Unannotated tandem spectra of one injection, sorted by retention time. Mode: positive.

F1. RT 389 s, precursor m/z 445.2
243.9	100
70.7	26
147.1	17
173.0	13
244.9	11
86.6	8
226.9	4
130.2	3

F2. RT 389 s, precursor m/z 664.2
72.7	100
86.6	50
664.2	32
242.9	27
84.6	27
129.3	25
275.9	19
87.6	16
390.6	12
373.4	10
384.6	10
132.2	9
171.0	9
257.9	8
70.7	8
167.0	8
646.8	7
130.2	7
70.7	6
208.8	6
399.7	6
356.2	6
401.7	6
69.7	5
514.2	5
102.4	5
157.1	5
213.9	5
115.3	5
355.2	5
258.8	4
647.8	4
101.5	4
222.9	4
270.9	4
55.8	4

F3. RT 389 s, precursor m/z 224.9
86.6	100
84.6	51
197.0	27
70.7	21
141.2	16
136.2	14
156.1	13
84.6	11
168.5	10
125.3	9
137.2	8
179.0	7
180.0	7
85.6	7
97.5	7
166.0	7
147.1	7
112.4	7
110.4	6
169.1	6
87.6	6
95.5	6
109.4	6
152.1	6
132.2	5
177.9	5
198.9	5
197.9	4
193.9	3

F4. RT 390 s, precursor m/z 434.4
70.7	100
110.4	32
84.6	16
101.5	15
388.5	14
86.6	12
56.8	7
216.9	7
84.6	6
356.3	6
220.9	6
148.1	5
165.0	5
71.7	5
310.0	5
192.9	5
389.0	4
374.4	4
81.6	4
72.7	4
413.8	3
332.6	3
74.7	3
111.4	3

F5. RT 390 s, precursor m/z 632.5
632.5	100
243.9	86
70.7	71
104.4	44
56.8	20
84.6	19
61.8	18
314.0	16
130.3	12
129.3	11
147.2	9
244.9	8
84.6	7
385.5	6
225.9	6
72.7	5
155.1	5
86.6	4
315.1	4
316.1	3
71.7	3
85.6	3
60.8	3
116.3	3
106.4	3

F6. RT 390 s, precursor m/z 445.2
243.9	100
70.7	28
147.1	17
173.0	15
244.9	9
86.6	7
226.9	3
130.2	3

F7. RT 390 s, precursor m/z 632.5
632.5	100
70.7	72
243.9	69
104.4	42
56.8	25
84.6	17
314.0	17
61.8	13
225.9	12
129.3	11
244.9	11
130.3	9
147.2	8
84.6	7
315.1	6
72.7	6
155.1	5
86.6	5
110.4	4
105.4	3
221.8	3
385.5	3
243.9	2

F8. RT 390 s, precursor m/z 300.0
70.7	100
228.9	46
141.2	16
86.6	10
229.9	9
84.6	9
169.0	8
84.6	5
72.7	5
56.8	5
69.7	4
129.3	4
71.7	3
200.9	3

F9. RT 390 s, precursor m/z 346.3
72.7	100
86.6	50
200.9	45
228.9	32
84.6	26
183.0	20
55.8	13
102.4	12
118.3	11
70.7	7
84.6	7
129.3	7
69.7	5
199.0	5
210.9	4
73.7	4
175.0	4
56.8	4
157.1	4
171.0	4
169.1	3
229.9	3
232.9	3

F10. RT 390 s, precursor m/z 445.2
243.9	100
70.7	30
173.0	17
147.1	17
244.9	11
86.6	8
226.9	5
200.9	3

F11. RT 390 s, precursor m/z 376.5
70.7	100
232.9	37
136.2	20
116.3	20
228.9	7
233.9	6
71.7	6
56.8	5
278.9	4
181.0	4
91.5	4
125.3	4
312.1	4
260.9	3

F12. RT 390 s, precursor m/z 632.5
632.5	100
70.7	89
243.9	75
104.4	55
84.6	22
56.8	20
225.9	13
314.0	13
61.8	12
129.3	11
147.2	11
130.3	11
86.6	10
244.9	10
315.1	8
385.5	5
155.1	5
130.2	4
101.5	4
110.4	4
101.5	4
127.3	3
243.9	3
72.7	3
145.2	3
84.6	3
454.8	3

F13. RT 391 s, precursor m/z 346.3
72.7	100
86.6	54
200.9	30
84.6	28
228.9	22
55.8	22
183.0	16
70.7	16
102.4	15
129.3	11
56.8	9
118.3	8
110.4	7
199.0	7
84.6	6
232.9	6
69.7	5
175.0	5
171.0	5
226.9	5
73.7	4
156.1	4
85.6	3
229.9	3

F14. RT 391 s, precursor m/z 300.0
70.7	100
228.9	38
141.2	19
86.6	14
84.6	6
169.0	6
229.9	4
110.4	4
120.3	3
129.3	3
71.7	3
72.7	3
84.6	3

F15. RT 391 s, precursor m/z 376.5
70.7	100
232.9	60
116.3	28
136.2	25
228.9	16
312.1	10
56.8	9
233.9	8
278.9	8
155.1	7
181.0	7
260.9	6
266.9	6
91.5	4
120.3	4
86.6	4
71.7	3
216.9	3
72.7	3
119.3	3

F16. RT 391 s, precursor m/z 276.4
110.4	100
70.7	33
84.6	22
56.8	20
110.4	17
86.6	16
82.6	14
116.3	12
120.3	12
83.6	8
81.6	8
82.6	6
93.5	5
155.1	5
111.4	5
69.7	4
67.7	3

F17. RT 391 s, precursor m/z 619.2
246.9	100
70.7	86
84.6	59
129.3	40
619.2	33
84.6	14
86.6	11
369.4	11
247.9	10
260.9	9
150.1	8
239.9	8
376.5	6
351.3	6
130.3	6
221.9	5
358.3	5
102.4	5
208.9	5
376.4	5
136.2	5
600.8	5
104.4	4
139.2	4
467.5	4
111.4	4
101.5	3
181.0	3

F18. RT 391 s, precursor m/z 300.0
70.7	100
228.9	36
141.2	11
86.6	11
71.7	7
169.0	6
84.6	4
229.9	4
129.3	3

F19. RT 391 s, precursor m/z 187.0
187.0	100
186.9	24
145.1	13
144.1	11
91.5	10
118.3	8
128.2	7
170.0	6
117.3	5
86.6	5
143.2	5
84.6	4
159.1	4
68.7	4
70.7	4
90.5	3
92.5	3
77.6	3
146.1	3
158.1	2
130.2	2
120.3	2
187.0	2
89.5	2
115.3	2
142.2	2
158.1	2
116.3	2
130.1	2
154.1	2
157.1	1
160.1	1
144.1	1
168.0	1
156.1	1
172.0	1

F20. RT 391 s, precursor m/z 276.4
110.4	100
120.3	21
84.6	20
86.6	19
82.6	17
70.7	16
110.4	14
56.8	12
111.4	7
116.3	6
139.2	5
83.6	5
95.5	4
155.1	3
128.3	3

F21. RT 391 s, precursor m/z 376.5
70.7	100
232.9	28
228.9	20
136.2	16
312.1	15
56.8	14
116.3	11
181.0	8
266.9	8
155.1	7
125.3	6
278.9	6
153.1	5
119.3	5
71.7	4
86.6	4
233.9	4
135.2	3

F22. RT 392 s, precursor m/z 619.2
246.9	100
70.7	84
84.6	57
129.3	46
619.2	30
84.6	26
150.1	13
369.4	12
247.9	10
102.4	9
239.9	7
221.9	6
208.9	6
351.3	5
86.6	5
376.5	5
376.4	4
139.2	4
467.5	3
181.0	3

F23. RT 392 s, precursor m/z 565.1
86.6	100
72.7	71
248.8	67
70.7	50
196.9	46
214.9	31
348.2	31
74.7	27
183.0	23
300.0	22
173.0	18
134.2	16
88.5	14
296.0	14
56.8	13
214.9	13
187.0	13
200.9	11
244.9	11
84.6	11
210.9	10
74.7	10
243.9	9
262.8	9
128.3	8
181.9	8
70.7	7
171.0	7
55.8	6
87.6	6
202.9	6
84.6	6
129.3	6
142.2	6
565.1	5
249.8	5

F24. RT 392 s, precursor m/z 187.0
187.0	100
186.9	21
144.1	18
91.5	15
145.1	12
117.3	10
118.3	10
128.2	6
130.2	5
158.1	4
65.7	4
77.6	4
84.6	4
144.2	3
143.2	3
154.1	3
90.5	3
170.0	2
129.2	2
171.0	2
104.4	2
105.4	2
128.2	2
143.1	2
103.4	2
70.7	2
69.7	2
168.0	2
144.2	1
155.1	1
146.1	1
129.1	1
165.0	1
170.0	1
170.0	1
157.1	1

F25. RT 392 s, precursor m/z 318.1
70.7	100
84.6	28
56.8	21
147.2	11
120.3	11
300.0	9
125.3	8
226.9	8
129.3	8
243.9	6
130.3	5
181.0	5
71.7	4
153.1	4
86.6	4
84.6	4
72.7	4
130.2	4
150.6	3

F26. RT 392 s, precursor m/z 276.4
110.4	100
120.3	55
84.6	40
86.6	19
56.8	17
110.4	17
70.7	16
82.6	15
83.6	9
93.5	7
91.5	6
77.6	5
116.3	5
111.4	5
95.5	5
82.6	4

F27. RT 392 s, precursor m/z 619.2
246.9	100
70.7	70
129.3	50
84.6	42
619.2	36
84.6	17
150.1	13
369.4	12
239.9	12
247.9	8
351.3	7
208.9	7
221.9	6
102.4	6
358.3	5
467.5	5
181.0	4
130.3	4
104.4	4
248.9	4
112.4	4
85.6	3

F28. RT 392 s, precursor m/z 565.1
72.7	100
86.6	98
248.8	69
196.9	53
70.7	45
214.9	45
348.2	42
296.0	28
183.0	28
300.0	26
173.0	26
187.0	16
134.2	15
181.9	15
214.9	15
74.7	14
210.9	13
243.9	13
200.9	13
70.7	11
262.8	11
128.3	11
102.4	11
88.5	10
87.6	10
101.5	10
84.6	9
450.2	9
69.7	9
202.9	9
244.9	8
249.8	8
110.4	8
74.7	8
84.6	7
215.9	7

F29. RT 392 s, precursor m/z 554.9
110.4	100
554.9	37
226.9	33
86.6	14
185.0	10
70.7	10
128.3	10
212.9	9
464.4	7
84.6	6
82.6	6
156.1	6
56.8	6
83.6	5
167.0	4
536.6	4
155.1	4
437.1	4
265.9	3
120.3	3
227.9	3
156.1	3
111.4	3
114.3	3
436.1	3
93.5	3
248.8	3

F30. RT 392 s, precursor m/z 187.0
187.0	100
144.1	15
186.9	15
91.5	14
118.3	12
117.3	12
86.6	6
84.6	5
170.0	5
77.6	5
145.1	4
143.2	4
116.3	3
130.2	3
128.2	3
144.2	3
103.4	2
154.1	2
93.5	2
172.0	2
146.1	2
160.1	2
55.8	2
69.7	2
115.3	2
131.2	2
102.4	2
184.9	2
158.1	1
186.9	1
155.1	1
156.1	1
140.1	1
160.0	1

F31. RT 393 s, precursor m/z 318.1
70.7	100
84.6	39
56.8	26
120.3	14
147.2	13
300.0	11
226.9	9
125.3	8
130.3	7
129.3	7
243.9	6
181.0	6
86.6	5
153.1	4
71.7	4
84.6	3
216.9	3
150.6	3
130.2	3

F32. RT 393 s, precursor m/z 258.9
70.7	100
86.6	79
84.6	49
120.3	46
84.6	24
169.1	16
103.4	15
69.7	14
129.3	14
243.9	14
125.3	10
225.9	10
116.3	7
198.4	7
55.8	7
230.9	7
141.2	6
91.5	6
147.2	6
129.2	6
68.7	5
158.1	5
179.9	4
244.8	4
185.9	4
183.0	4
240.9	4
145.1	4
101.0	3
241.8	3
156.0	3
188.0	3
198.9	3
157.1	3
171.0	3

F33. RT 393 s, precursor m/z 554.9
110.4	100
554.9	39
226.9	37
86.6	12
185.0	12
128.3	11
84.6	10
464.4	9
56.8	9
212.9	8
258.9	8
120.3	7
208.9	6
93.5	6
82.6	5
70.7	5
156.1	4
111.4	4
155.1	4
227.9	4
83.6	4
536.6	3
116.3	3
265.9	3

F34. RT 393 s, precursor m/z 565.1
86.6	100
72.7	79
248.8	73
70.7	47
196.9	43
214.9	32
348.2	22
173.0	21
214.9	21
183.0	20
210.9	20
74.7	20
88.5	19
262.8	17
300.0	15
181.9	14
296.0	12
84.6	11
171.0	9
187.0	9
134.2	8
200.9	8
70.7	8
244.9	7
101.4	7
102.4	7
129.3	7
55.8	7
565.1	7
301.0	6
249.8	6
243.9	6
450.2	5
84.6	5
136.2	4
87.6	4

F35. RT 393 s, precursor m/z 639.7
70.7	100
639.7	81
181.0	45
243.9	42
86.6	33
574.3	32
244.8	32
84.6	31
125.3	29
392.6	28
120.3	27
56.8	20
153.1	18
575.3	15
300.0	13
84.6	12
253.9	12
147.2	11
126.3	11
391.6	11
186.9	10
130.3	10
621.2	10
102.4	10
130.2	7
98.5	7
225.9	7
528.4	7
129.3	6
226.9	6
72.7	6
216.9	6
328.1	6
141.2	6
153.1	5
225.9	5

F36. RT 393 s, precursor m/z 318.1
70.7	100
84.6	37
56.8	28
120.3	13
300.0	12
147.2	12
226.9	10
130.3	8
125.3	7
129.3	7
243.9	7
181.0	7
71.7	5
153.1	5
130.2	5
86.6	4
216.9	3
85.6	3

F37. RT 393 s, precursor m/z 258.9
70.7	100
120.3	81
86.6	53
84.6	39
84.6	23
129.3	23
56.8	14
186.9	13
72.7	11
69.7	10
103.4	10
147.2	10
92.5	8
169.1	8
115.3	7
68.7	7
85.6	7
202.9	7
172.0	7
130.2	7
111.4	6
243.9	6
198.0	6
230.9	6
159.1	6
154.1	5
220.9	5
186.0	5
171.0	5
225.9	4
229.9	4
164.0	4
196.9	4
199.0	4
167.1	4
170.9	4

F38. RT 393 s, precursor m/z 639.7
70.7	100
639.6	78
243.9	40
86.6	36
125.3	35
181.0	35
574.3	32
120.3	28
244.8	26
56.8	22
392.6	20
153.1	19
84.6	13
391.6	11
84.6	11
102.4	11
575.3	10
226.9	10
528.4	10
253.9	9
147.2	9
126.3	9
72.7	8
129.3	8
621.2	7
130.3	7
150.1	7
328.1	6
110.4	6
137.2	6
228.9	6
159.1	6
186.9	5
255.9	5
281.9	5
300.0	5

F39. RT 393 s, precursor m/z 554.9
110.4	100
226.9	40
554.9	29
120.3	13
86.6	12
185.0	11
128.3	10
84.6	9
258.9	9
464.4	7
212.9	7
70.7	6
275.9	6
83.6	5
227.9	5
82.6	5
56.8	5
265.9	4
437.1	4
111.4	4
436.1	3
186.0	3

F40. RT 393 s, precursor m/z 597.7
138.2	100
218.8	56
201.9	34
84.6	23
86.6	22
155.1	22
56.8	15
348.2	13
70.7	13
127.3	13
532.5	11
132.3	9
74.7	8
376.4	8
464.4	7
57.8	7
283.9	7
219.8	6
276.9	6
246.9	6
102.4	6
167.0	5
226.8	5
597.7	5
139.2	5
212.9	4
129.2	4
82.6	4
244.8	4
399.6	4
99.5	3
120.3	3
88.5	3
185.0	3

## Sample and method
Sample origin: Pseudomonas aeruginosa
MS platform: timsTOF Pro
Study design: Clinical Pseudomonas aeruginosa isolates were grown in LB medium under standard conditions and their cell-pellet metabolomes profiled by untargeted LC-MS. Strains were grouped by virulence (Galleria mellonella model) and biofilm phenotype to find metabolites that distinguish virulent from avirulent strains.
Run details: strain: isolate MHH16050; method: reversed-phase C18 LC-MS, ESI positive, timsTOF Pro; material: bacterial cell pellet; time: grown to OD600 about 2; extract: methanol; medium: LB medium
Study: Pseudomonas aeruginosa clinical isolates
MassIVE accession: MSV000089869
